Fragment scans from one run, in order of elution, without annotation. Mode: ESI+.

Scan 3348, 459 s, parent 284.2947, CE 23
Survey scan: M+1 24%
| m/z | rel. int. |
|---|---|
| 284.2945 | 100 |

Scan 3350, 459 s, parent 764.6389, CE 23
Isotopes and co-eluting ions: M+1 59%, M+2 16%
| m/z | rel. int. |
|---|---|
| 102.1276 | 1 |
| 184.0732 | 8 |
| 185.0768 | 2 |
| 186.0775 | 3 |
| 187.0807 | 1 |
| 387.2890 | 1 |
| 482.3833 | 1 |
| 500.3941 | 5 |
| 705.4835 | 1 |
| 764.6382 | 100 |

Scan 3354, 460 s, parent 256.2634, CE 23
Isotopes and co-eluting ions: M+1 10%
| m/z | rel. int. |
|---|---|
| 256.2631 | 100 |

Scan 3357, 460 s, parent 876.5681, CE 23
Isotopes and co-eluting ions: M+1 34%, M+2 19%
| m/z | rel. int. |
|---|---|
| 625.5157 | 9 |
| 749.5073 | 28 |
| 808.5807 | 100 |
| 809.5834 | 4 |

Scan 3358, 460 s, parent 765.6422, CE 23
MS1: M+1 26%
| m/z | rel. int. |
|---|---|
| 102.1275 | 1 |
| 184.0732 | 11 |
| 483.3878 | 1 |
| 500.3942 | 2 |
| 501.3973 | 3 |
| 765.6411 | 100 |

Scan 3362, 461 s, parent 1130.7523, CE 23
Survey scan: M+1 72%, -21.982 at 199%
| m/z | rel. int. |
|---|---|
| 1130.7527 | 100 |

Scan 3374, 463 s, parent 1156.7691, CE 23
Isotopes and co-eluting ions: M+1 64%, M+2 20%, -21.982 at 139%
| m/z | rel. int. |
|---|---|
| 1156.7682 | 100 |

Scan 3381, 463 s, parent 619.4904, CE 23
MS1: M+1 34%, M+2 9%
| m/z | rel. int. |
|---|---|
| 619.4893 | 100 |

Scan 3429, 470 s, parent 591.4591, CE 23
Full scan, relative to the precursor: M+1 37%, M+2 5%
| m/z | rel. int. |
|---|---|
| 591.4583 | 100 |

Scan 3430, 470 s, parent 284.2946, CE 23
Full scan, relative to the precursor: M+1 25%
| m/z | rel. int. |
|---|---|
| 284.2945 | 100 |

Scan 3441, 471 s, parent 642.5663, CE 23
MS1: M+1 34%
| m/z | rel. int. |
|---|---|
| 73.0462 | 44 |
| 74.0601 | 70 |
| 102.1280 | 55 |
| 135.0802 | 47 |
| 167.0114 | 48 |
| 191.1068 | 90 |
| 228.9601 | 78 |
| 228.9731 | 100 |
| 273.2866 | 48 |
| 364.7200 | 47 |
| 453.3903 | 48 |
| 475.2493 | 69 |
| 642.5753 | 80 |

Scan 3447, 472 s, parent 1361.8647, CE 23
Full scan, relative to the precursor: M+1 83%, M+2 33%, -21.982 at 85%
| m/z | rel. int. |
|---|---|
| 1361.8651 | 100 |

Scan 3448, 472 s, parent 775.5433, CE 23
| m/z | rel. int. |
|---|---|
| 184.0732 | 100 |
| 185.0769 | 12 |
| 732.5013 | 11 |
| 775.5370 | 8 |

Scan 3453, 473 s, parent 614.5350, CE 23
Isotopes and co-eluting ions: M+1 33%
| m/z | rel. int. |
|---|---|
| 150.0414 | 3 |
| 167.8709 | 2 |
| 228.9696 | 9 |
| 357.0708 | 3 |
| 397.3311 | 5 |
| 410.1444 | 2 |
| 425.3626 | 15 |
| 453.3926 | 13 |
| 591.0797 | 2 |
| 614.5285 | 100 |

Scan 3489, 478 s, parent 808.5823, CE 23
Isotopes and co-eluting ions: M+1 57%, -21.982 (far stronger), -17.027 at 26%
| m/z | rel. int. |
|---|---|
| 86.0964 | 9 |
| 146.9818 | 12 |
| 184.0732 | 88 |
| 603.5331 | 7 |
| 625.5156 | 46 |
| 625.5705 | 7 |
| 748.5620 | 5 |
| 749.4998 | 62 |
| 749.5611 | 13 |
| 808.5740 | 100 |

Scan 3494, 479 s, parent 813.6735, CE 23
| m/z | rel. int. |
|---|---|
| 184.0732 | 100 |
| 185.0769 | 13 |

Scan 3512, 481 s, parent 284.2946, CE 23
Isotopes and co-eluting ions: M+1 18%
| m/z | rel. int. |
|---|---|
| 228.9684 | 1 |
| 284.2944 | 100 |

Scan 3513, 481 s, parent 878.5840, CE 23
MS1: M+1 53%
| m/z | rel. int. |
|---|---|
| 627.5311 | 7 |
| 751.5232 | 27 |
| 810.5965 | 100 |
| 811.6002 | 4 |

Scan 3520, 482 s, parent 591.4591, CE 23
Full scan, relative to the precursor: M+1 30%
| m/z | rel. int. |
|---|---|
| 591.4585 | 100 |
| 591.5444 | 9 |

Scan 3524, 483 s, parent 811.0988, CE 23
| m/z | rel. int. |
|---|---|
| 86.0964 | 7 |
| 146.9818 | 14 |
| 184.0733 | 100 |
| 605.5496 | 5 |
| 627.5313 | 30 |
| 628.5351 | 10 |
| 751.5233 | 48 |
| 752.5266 | 19 |

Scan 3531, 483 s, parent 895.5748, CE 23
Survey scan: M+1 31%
| m/z | rel. int. |
|---|---|
| 627.5315 | 5 |
| 751.5233 | 23 |
| 810.5968 | 100 |
| 811.6011 | 5 |

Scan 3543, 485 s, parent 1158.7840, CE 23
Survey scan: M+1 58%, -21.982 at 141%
| m/z | rel. int. |
|---|---|
| 1158.7837 | 100 |

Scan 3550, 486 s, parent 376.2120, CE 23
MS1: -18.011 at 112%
| m/z | rel. int. |
|---|---|
| 83.9295 | 61 |
| 147.9659 | 54 |
| 170.0933 | 60 |
| 376.2099 | 100 |

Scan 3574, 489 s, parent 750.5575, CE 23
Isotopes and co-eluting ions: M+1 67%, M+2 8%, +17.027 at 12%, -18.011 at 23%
| m/z | rel. int. |
|---|---|
| 88.1120 | 100 |
| 607.3901 | 12 |
| 663.4528 | 19 |

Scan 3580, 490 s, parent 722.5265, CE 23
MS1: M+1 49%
| m/z | rel. int. |
|---|---|
| 184.0733 | 9 |
| 551.3277 | 19 |
| 607.3901 | 69 |
| 663.4525 | 100 |
| 722.5213 | 5 |

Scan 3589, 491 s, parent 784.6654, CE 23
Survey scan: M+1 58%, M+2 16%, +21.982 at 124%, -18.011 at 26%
| m/z | rel. int. |
|---|---|
| 184.0732 | 100 |
| 264.2683 | 11 |
| 601.5126 | 5 |
| 604.6024 | 9 |
| 725.5043 | 11 |
| 766.6550 | 6 |

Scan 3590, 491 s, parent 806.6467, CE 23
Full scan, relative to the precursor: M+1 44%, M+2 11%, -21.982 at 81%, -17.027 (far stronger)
| m/z | rel. int. |
|---|---|
| 184.0732 | 4 |
| 719.4569 | 1 |
| 747.4994 | 1 |
| 806.6462 | 100 |

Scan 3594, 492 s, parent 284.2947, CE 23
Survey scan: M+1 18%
| m/z | rel. int. |
|---|---|
| 284.2945 | 100 |

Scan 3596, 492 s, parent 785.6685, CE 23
| m/z | rel. int. |
|---|---|
| 184.0732 | 100 |

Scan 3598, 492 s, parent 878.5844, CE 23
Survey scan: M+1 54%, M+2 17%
| m/z | rel. int. |
|---|---|
| 627.5310 | 8 |
| 751.5225 | 27 |
| 810.5961 | 100 |
| 811.5987 | 3 |

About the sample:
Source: Homo sapiens
Mass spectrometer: Thermo Orbitrap Exploris 240
Run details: material: cultured fibroblast cells; strain: HFF-hTERT fibroblasts; treatment: HCMV infection (TB40/E-GFP); time: 48 hours post infection; sample source: Primary human fibroblast cells (HFF)
Data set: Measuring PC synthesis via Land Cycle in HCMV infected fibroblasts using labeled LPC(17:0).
